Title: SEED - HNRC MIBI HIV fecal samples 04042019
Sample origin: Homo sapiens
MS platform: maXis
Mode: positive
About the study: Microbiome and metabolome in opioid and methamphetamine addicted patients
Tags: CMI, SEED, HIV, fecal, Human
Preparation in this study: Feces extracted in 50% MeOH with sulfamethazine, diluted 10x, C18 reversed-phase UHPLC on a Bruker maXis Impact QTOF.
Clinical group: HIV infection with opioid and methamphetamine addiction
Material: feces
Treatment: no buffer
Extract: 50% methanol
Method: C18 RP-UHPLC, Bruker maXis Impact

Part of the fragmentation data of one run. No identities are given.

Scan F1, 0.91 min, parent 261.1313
261.132:100 229.048:13 189.053:5 84.082:5

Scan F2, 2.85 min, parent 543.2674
538.222:4 522.266:5 510.196:13 482.203:6 440.163:5 439.159:27 337.204:6 336.205:16 324.132:10 318.191:5 306.118:4 302.101:4 280.138:20 279.135:100 237.136:5 195.088:15 110.071:40 70.065:20

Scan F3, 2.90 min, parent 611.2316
611.233:100 591.238:2 572.307:2 339.166:2 288.160:2 284.163:2 258.109:2 233.149:3 216.142:2 215.139:2 202.129:2 201.125:3 189.085:1 174.133:2 173.129:6 157.063:2 136.075:1 86.098:2

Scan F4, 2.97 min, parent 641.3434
411.225:6 341.182:13 326.203:6 315.178:8 314.172:37 307.144:5 244.133:6 240.099:6 214.127:16 213.124:100 211.143:5 201.122:6 201.089:14 185.129:29 183.150:9 157.133:9 155.087:6 129.102:7

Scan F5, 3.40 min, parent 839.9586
839.967:6 733.397:7 732.894:13 677.381:5 514.276:5 382.204:4 343.196:7 326.175:7 325.187:7 299.172:5 273.117:4 216.144:10 215.140:100 209.092:4 183.150:4 129.102:5 118.087:4 70.064:8

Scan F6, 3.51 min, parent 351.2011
297.491:11 177.110:14 133.087:43 89.060:100

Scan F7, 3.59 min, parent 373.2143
357.199:13 178.112:13 177.112:47 133.086:86 124.080:14 120.078:22 89.061:100

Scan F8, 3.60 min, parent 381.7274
359.177:60 277.096:37 218.100:37 177.112:64 136.078:87 133.087:50 89.060:100 84.080:50 70.065:45

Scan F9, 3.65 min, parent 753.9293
669.321:5 655.376:4 584.315:4 583.817:5 583.313:8 534.283:7 533.777:9 398.242:5 342.240:6 299.173:16 230.159:12 229.155:100 228.135:22 200.139:22 183.150:4 129.102:4 86.097:4 70.066:4

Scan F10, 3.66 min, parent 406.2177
406.219:100 403.710:11 133.088:10

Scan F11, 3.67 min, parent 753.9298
655.386:3 583.323:5 534.287:4 533.779:11 478.266:4 398.240:6 342.240:7 299.173:17 230.158:14 229.155:100 228.136:21 211.108:3 200.140:19 199.180:3 155.119:3 132.103:3 129.102:5 86.097:5

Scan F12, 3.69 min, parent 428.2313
428.231:100 426.223:1 425.724:4 425.222:4 331.174:1 277.096:1 251.080:1 240.115:1 233.070:1 221.137:1 196.086:1 189.045:1 177.112:2 161.062:1 145.019:1 144.079:1 133.087:5 89.061:5

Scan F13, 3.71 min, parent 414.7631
221.137:11 177.113:60 144.077:10 135.103:14 133.087:96 89.060:100

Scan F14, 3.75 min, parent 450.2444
450.244:100 448.237:1 447.735:3 447.236:4 425.222:1 277.097:1 251.081:1 233.070:1 221.139:1 177.112:3 166.090:1 144.077:1 133.087:4 89.061:4

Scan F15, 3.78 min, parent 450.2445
450.244:100 447.738:4 447.247:4 293.149:4 177.112:6 166.089:4 133.088:12 133.068:4 120.082:5 89.061:7

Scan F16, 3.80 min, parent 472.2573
472.257:100 470.251:1 469.751:3 469.247:4 277.100:1 233.070:1 221.137:1 177.113:2 144.078:2 133.087:3 89.061:3

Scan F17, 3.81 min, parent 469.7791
447.224:14 346.176:10 345.168:19 344.165:44 306.154:10 277.098:23 240.112:8 233.072:17 221.140:14 178.118:8 177.113:58 174.075:9 166.091:11 161.068:8 144.078:25 133.087:100 120.081:12 89.060:51

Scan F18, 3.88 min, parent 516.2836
516.283:100 513.774:1 513.274:2 177.112:2 166.090:1 144.077:2 133.086:3 89.060:1

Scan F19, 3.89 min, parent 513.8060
491.763:11 479.249:6 435.222:7 375.198:6 262.126:7 240.114:8 233.070:6 221.139:22 188.104:7 178.114:9 177.112:59 166.091:27 144.077:43 134.091:7 133.086:100 131.074:7 122.064:6 89.060:65

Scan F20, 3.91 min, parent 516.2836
516.283:100 513.773:2 513.273:2 221.140:1 177.111:1 166.092:1 144.078:2 133.086:3 89.061:3

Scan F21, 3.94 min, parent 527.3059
525.295:4 523.272:4 393.210:4 287.148:4 221.140:14 188.103:6 178.115:5 177.112:53 166.091:11 155.101:4 144.078:29 134.090:8 133.087:100 131.069:6 124.083:6 102.068:9 90.064:10 89.060:77

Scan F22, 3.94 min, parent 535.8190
523.279:6 435.221:6 419.231:5 331.170:6 265.166:7 262.124:6 221.140:24 199.097:5 188.104:15 177.113:48 175.100:5 166.090:29 144.077:40 134.089:5 133.087:100 124.081:6 122.064:8 89.060:71

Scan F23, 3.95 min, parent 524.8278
479.241:6 419.227:5 391.193:4 375.203:5 331.172:4 221.140:7 177.113:57 175.099:7 166.091:11 155.100:6 144.078:26 135.098:5 133.087:100 131.072:11 124.079:8 102.068:11 89.061:89 80.055:7

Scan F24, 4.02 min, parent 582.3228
582.322:100 579.815:1 579.314:1 221.140:1 177.113:2 166.091:1 144.077:2 133.086:3 89.061:2

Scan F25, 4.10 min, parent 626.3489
626.349:100 624.032:9 623.845:1 623.343:2 623.031:32 622.035:2 559.019:1 542.011:1 541.011:3 540.011:2 478.999:1 466.237:1 456.988:1 177.114:3 166.090:2 144.078:2 133.086:5 89.060:2

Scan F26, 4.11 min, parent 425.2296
425.230:100 423.225:67 277.096:58 199.086:31 177.116:41 133.087:78 116.070:29 89.059:34

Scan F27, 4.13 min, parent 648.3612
648.361:100 646.358:1 645.348:2 595.337:1 221.139:1 188.103:1 178.117:1 177.114:3 166.089:2 144.078:2 134.091:1 133.086:4 110.072:1 89.060:3 87.042:1

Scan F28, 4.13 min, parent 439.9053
439.903:100 438.233:29 437.898:41 277.097:8 262.124:10 251.087:8 196.086:9 177.120:10 144.080:8 133.089:9 120.047:8 89.061:15

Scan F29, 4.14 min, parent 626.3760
624.030:25 623.032:100 622.022:3 592.323:2 591.322:3 542.012:2 541.009:12 539.999:3 478.992:5 468.245:5 467.242:5 466.236:8 456.987:2 393.973:2 177.111:3 133.085:5 89.060:3

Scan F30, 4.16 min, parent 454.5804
452.908:100 321.125:19 277.100:37 233.069:35 227.106:22 196.086:18 177.113:51 166.092:32 144.079:32 133.086:50 89.060:35

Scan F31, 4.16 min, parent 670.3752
670.375:100 668.865:1 667.871:1 667.375:2 622.025:1 232.135:1 221.140:1 188.107:1 177.113:3 166.090:1 144.077:2 133.087:4 131.071:1 89.060:3

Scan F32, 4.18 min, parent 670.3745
670.372:100 667.358:5 622.053:5 221.141:7 177.110:14 166.090:7 133.087:26 124.082:11 102.068:8 89.060:12

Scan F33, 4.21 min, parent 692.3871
692.390:100 690.374:6 302.108:7 213.085:14 195.088:5 177.111:6 160.096:6 159.093:13 146.094:6 144.080:10 133.086:11 124.080:6 110.072:6 70.066:6

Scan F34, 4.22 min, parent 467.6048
346.147:9 345.145:100 317.147:6 177.111:11 166.049:5 144.077:16 133.086:18 124.083:7 102.067:8 89.060:16

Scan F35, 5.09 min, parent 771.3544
771.357:100 392.200:16

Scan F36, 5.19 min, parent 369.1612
284.145:6 268.169:5 251.160:5 250.159:18 215.064:4 214.075:6 213.071:31 187.091:15 158.044:6 157.051:12 156.049:100 126.036:3 120.081:4 117.071:4 99.009:4 98.006:39 91.055:5 70.996:7

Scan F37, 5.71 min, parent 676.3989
676.400:100 259.204:14 147.083:5 133.087:7

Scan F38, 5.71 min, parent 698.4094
698.414:100 696.420:4 695.901:5 613.305:5 437.205:5 259.205:12 147.082:6 133.088:5

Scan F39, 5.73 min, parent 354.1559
347.163:9 312.121:5 268.171:5 254.136:6 250.160:33 183.059:42 159.100:5 157.080:24 140.056:6 129.072:10 127.039:12 126.038:100 120.081:19 117.071:13 99.010:6 98.006:76 91.053:10 70.996:7

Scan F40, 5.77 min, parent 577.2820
329.137:2 313.123:6 312.130:15 311.127:100 142.939:20

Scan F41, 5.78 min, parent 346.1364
341.131:5 323.119:5 305.110:5 261.175:3 243.163:5 192.879:2 190.955:12 172.942:24 156.932:2 154.933:57 138.918:6 136.922:100

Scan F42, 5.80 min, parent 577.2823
313.126:6 312.131:14 311.127:100 142.939:23

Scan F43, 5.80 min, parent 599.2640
599.264:7 329.138:2 313.126:5 312.129:14 311.127:100 142.939:19

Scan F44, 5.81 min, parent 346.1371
341.131:6 323.121:4 305.108:9 259.160:3 243.164:6 241.146:2 212.238:9 190.954:10 172.945:23 154.933:61 138.919:4 136.922:100 135.081:8 117.070:3

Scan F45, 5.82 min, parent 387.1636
359.143:3 342.135:3 341.132:17 326.870:4 324.124:2 323.121:15 306.107:2 305.109:19 290.849:2 272.838:4 243.165:4 225.155:3 192.880:2 190.955:8 172.943:19 154.933:50 138.920:5 136.922:100

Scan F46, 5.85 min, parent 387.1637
359.139:6 342.133:4 341.130:21 324.125:4 323.119:21 306.113:4 305.110:27 290.846:4 272.834:6 261.174:4 243.162:4 192.879:6 190.955:10 172.944:24 156.929:4 154.933:60 138.919:10 136.922:100

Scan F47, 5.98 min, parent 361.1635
347.159:3 268.151:12 251.162:4 250.160:22 199.070:2 198.077:4 197.075:46 171.095:20 169.081:2 142.049:4 141.056:10 140.053:100 120.082:3 117.070:5 99.009:2 98.006:37 70.996:2

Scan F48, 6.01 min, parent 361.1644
268.149:7 251.163:4 250.160:20 198.078:3 197.075:31 171.096:15 142.049:4 141.056:9 140.053:100 120.081:4 117.070:6 99.009:3 98.006:46 91.055:3 70.996:3

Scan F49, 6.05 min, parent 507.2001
507.202:100 249.186:8 205.158:11 165.092:15 142.939:11 121.065:12

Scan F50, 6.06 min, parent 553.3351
553.335:81 551.228:100 471.266:4 431.274:4

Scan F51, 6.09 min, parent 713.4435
713.444:100 713.273:1

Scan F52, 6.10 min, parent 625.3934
625.392:100 623.031:23 622.028:86 558.017:3 541.009:2 540.005:11 477.989:5 475.996:2 455.990:2 393.970:2

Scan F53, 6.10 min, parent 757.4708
757.470:100 757.304:1

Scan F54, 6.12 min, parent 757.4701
757.470:100

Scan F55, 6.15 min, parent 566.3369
566.335:100 564.328:1 563.827:2 563.328:2 539.284:1 525.288:1 509.273:1 481.261:1 437.237:1 177.113:2 166.091:1 147.081:1 144.077:1 133.087:5 124.082:1 102.068:1 89.061:2

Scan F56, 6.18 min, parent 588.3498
588.348:100 585.840:1 585.341:2 583.304:1 569.314:1 558.015:1 539.286:1 525.286:1 437.235:1 419.228:1 349.178:1 177.111:2 147.083:1 144.078:1 133.087:4 124.080:1 102.067:1 89.061:2

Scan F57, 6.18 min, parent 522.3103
522.308:100 519.795:3 519.304:3 481.267:3 316.192:2 305.153:1 233.068:2 184.072:9 177.113:3 133.087:3 89.059:3

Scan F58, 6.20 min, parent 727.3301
727.330:100 627.396:1 607.383:1

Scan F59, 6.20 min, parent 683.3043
683.303:100 603.407:1 603.347:1 564.358:1 563.354:2 491.287:1 321.245:1 277.216:7 234.191:1 233.189:4 221.140:1 177.112:2 175.097:1 165.092:2 147.082:1 133.087:4 121.066:1 89.060:2

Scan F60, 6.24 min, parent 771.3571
771.357:100 691.459:1 671.425:1 670.426:1 651.407:1 277.217:1 233.190:1 177.114:1 133.086:2

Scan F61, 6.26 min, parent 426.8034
399.217:7 346.192:10 329.181:13 328.181:81 311.174:9 310.169:82 303.204:10 302.201:57 285.196:18 284.190:100 272.224:12 267.183:8 266.180:74 261.178:9 259.159:16 241.148:21 223.139:14 90.056:54

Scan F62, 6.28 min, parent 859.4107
859.410:100 779.512:2 759.480:2 758.481:3 757.475:1 321.243:1 317.193:1 316.187:10 277.218:2 233.190:2 177.114:2 133.087:3 89.061:1

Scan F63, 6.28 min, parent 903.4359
903.437:100 900.425:1 824.543:1 823.536:1 804.505:1 803.504:3 802.499:4 801.492:1 316.190:1 277.218:3 233.189:1 177.112:2 133.086:3 89.060:1

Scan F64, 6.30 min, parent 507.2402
507.239:100 504.738:5 504.230:4 457.776:4 457.278:7 456.771:30 456.270:49 389.082:3 345.071:3 332.053:3 321.129:2 316.174:2 303.111:2 277.095:4 251.084:2 233.075:3 189.043:2 128.958:2

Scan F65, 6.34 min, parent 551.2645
551.264:100 548.778:6 501.298:18 500.800:24 500.293:23 262.930:4 163.121:5 145.019:5 142.940:5

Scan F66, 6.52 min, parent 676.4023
676.400:100 674.394:1 673.897:1 673.390:1 451.234:1 407.202:1 277.217:2 233.190:2 177.113:2 166.095:1 165.092:1 144.078:1 133.086:3 124.082:1 121.065:1 102.069:1 89.060:2

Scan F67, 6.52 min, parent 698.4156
698.413:100 696.409:1 695.906:1 695.400:2 632.375:1 407.203:1 277.218:2 234.194:1 233.190:2 177.114:2 165.092:1 147.082:1 146.096:1 144.077:1 133.087:3 121.065:1 102.069:1 89.061:2

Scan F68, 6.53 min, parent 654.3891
654.388:100 652.383:1 651.881:2 651.379:2 610.863:1 588.350:1 407.204:1 277.217:2 233.191:2 177.113:1 165.091:1 147.082:1 144.078:1 133.086:4 124.082:1 121.066:1 102.068:1 89.060:2

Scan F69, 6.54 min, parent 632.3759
632.374:100 630.369:1 629.869:3 629.367:5 451.231:1 277.218:2 233.190:4 227.127:1 177.112:3 165.091:2 155.100:1 147.082:1 144.078:1 133.086:6 124.082:2 121.065:4 102.068:1 89.060:3

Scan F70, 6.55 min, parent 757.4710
757.839:1 757.472:100

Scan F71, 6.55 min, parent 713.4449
713.801:1 713.445:100

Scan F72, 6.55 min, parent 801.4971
801.875:1 801.498:100

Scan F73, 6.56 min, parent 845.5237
845.524:100

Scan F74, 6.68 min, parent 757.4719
757.471:100
